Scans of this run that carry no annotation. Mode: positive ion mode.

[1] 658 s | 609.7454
m/z 250.2576/71 339.2924/152 380.2445/54 607.4387/48 607.4919/58 609.7465/1000.

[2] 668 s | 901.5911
m/z 87.0420/43 292.0538/47 417.2493/35 533.3377/36 591.3723/48 601.5198/47 625.5306/46 649.4168/47 707.4649/71 765.4896/64 901.5978/1000.

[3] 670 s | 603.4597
m/z 265.1776/500 266.1798/141 339.2899/88 601.4652/32 603.4584/1000.

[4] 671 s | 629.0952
m/z 233.1702/30 313.1932/28 380.2412/44 438.2894/30 447.2937/43 563.3763/30 621.4089/32 629.0963/1000.

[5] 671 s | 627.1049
m/z 389.2528/69 438.2906/100 505.3314/73 542.0147/87 624.0377/1000 625.0410/181 625.3965/63.

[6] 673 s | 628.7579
m/z 389.2503/32 447.2926/24 628.7585/1000.

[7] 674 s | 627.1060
m/z 389.2543/90 447.2975/209 496.3334/81 505.3330/84 542.0169/88 624.0344/1000 624.3775/72 625.0291/156 625.3932/84.

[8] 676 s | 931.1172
m/z 87.0436/42 164.0033/48 200.1228/37 417.2466/33 475.2957/34 533.3331/44 591.3718/39 649.4107/36 650.4040/44 707.4500/44 737.5052/35 762.4980/48 765.4926/81 766.4821/39 824.5486/31 928.1562/59 928.6743/46 929.1437/35 931.1174/1000.

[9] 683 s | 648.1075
m/z 380.2463/44 409.7672/37 438.2843/42 447.2890/61 467.3047/43 560.4931/39 561.5099/41 648.1048/1000.

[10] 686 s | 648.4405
m/z 80.9472/24 389.2478/20 438.2885/32 467.3086/36 467.8062/20 505.3271/23 586.5198/54 587.5159/137 588.5082/27 621.4254/27 632.4201/28 645.5557/22 648.4416/1000.

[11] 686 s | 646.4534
m/z 80.9502/86 117.0910/64 389.2524/122 409.2671/131 447.2897/75 505.3434/78 586.5215/1000 587.5197/338 621.4199/65 632.4106/59.

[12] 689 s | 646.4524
m/z 80.9476/210 313.2047/205 337.1112/178 389.2454/343 438.2922/237 447.2928/340 475.2874/272 533.3329/185 586.5212/1000 587.4692/660 587.5175/484 621.4135/249 632.0779/262 632.4293/274.

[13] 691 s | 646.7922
m/z 80.9470/344 135.0058/258 264.2708/249 389.2504/281 438.2843/401 586.5169/1000 587.4687/882 621.4228/264 632.0780/232.

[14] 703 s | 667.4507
m/z 157.1002/18 365.2159/19 389.2527/38 394.2425/21 409.2726/18 447.3090/29 448.3026/18 452.2924/20 467.8102/29 475.2843/29 481.8044/19 601.4866/32 651.7632/36 652.1033/20 667.4515/1000.

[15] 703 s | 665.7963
m/z 117.0929/578 273.1856/578 423.2714/535 438.2830/418 447.2939/432 467.3094/1000 475.2885/474 496.3293/549 525.3570/441 533.3380/517 621.4246/587 663.5188/380.

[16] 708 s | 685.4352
m/z 685.4354/1000.

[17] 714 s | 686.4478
m/z 87.0466/23 135.0008/21 385.2406/27 423.2638/32 423.7611/31 452.2747/23 476.2862/21 481.3110/28 482.3022/23 510.3298/22 533.3331/37 568.3772/27 591.3700/30 649.4170/30 671.1071/43 671.4631/29 683.4333/24 686.4501/1000.

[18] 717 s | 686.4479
m/z 417.2424/26 438.2878/40 447.2884/34 452.2828/39 475.2932/29 505.3289/28 506.3316/33 539.3522/25 559.5192/58 615.4977/161 616.5021/53 671.1198/36 671.4453/42 679.4538/33 683.4401/34 686.4487/1000.

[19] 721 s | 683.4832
m/z 380.2454/93 467.3102/61 495.2664/54 496.3446/57 505.3415/55 554.8792/62 615.4952/1000 616.5015/552 617.5114/53.

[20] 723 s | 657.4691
m/z 90.9780/31 588.5292/173 589.4797/1000 590.4846/455 591.4904/78.

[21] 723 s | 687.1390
m/z 389.2605/24 505.3395/27 615.4969/59 616.5039/89 617.5011/36 685.4360/288 687.1322/1000.

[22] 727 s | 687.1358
m/z 90.9769/54 507.4329/62 615.4930/582 616.4979/607 617.5013/174 685.4357/335 687.1335/1000.

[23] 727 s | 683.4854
m/z 607.3963/27 615.4957/1000 616.4982/436 617.4984/76.

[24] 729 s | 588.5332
m/z 587.5471/105 588.5325/1000.

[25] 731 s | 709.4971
m/z 184.0724/35 640.5609/60 641.5120/1000 642.5170/439 643.5190/114 705.4691/56 705.8022/458 706.1335/454 706.4720/417 706.8054/178 707.1398/85 707.4778/76.

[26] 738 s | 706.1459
m/z 132.9843/71 467.3153/72 640.5588/77 641.5154/279 642.5115/69 706.1462/1000.

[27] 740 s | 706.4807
m/z 380.2499/34 409.2668/39 438.2889/46 563.3769/31 641.5099/75 706.4794/1000.

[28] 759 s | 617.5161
m/z 226.9504/170 475.9954/196 477.9855/347 540.0047/1000 558.0170/400 615.5820/335 617.5113/996.

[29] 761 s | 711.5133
m/z 90.9785/34 643.5291/1000 644.5290/359 645.5307/104.

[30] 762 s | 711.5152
m/z 90.9758/47 643.4260/42 643.5284/1000 644.5341/421 645.5327/80.

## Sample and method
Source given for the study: food metagenome
Instrument: maXis
Sample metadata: material: meat from femur bones beef; method: dilution 5x
Data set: GFOP - subsets - Qemistree
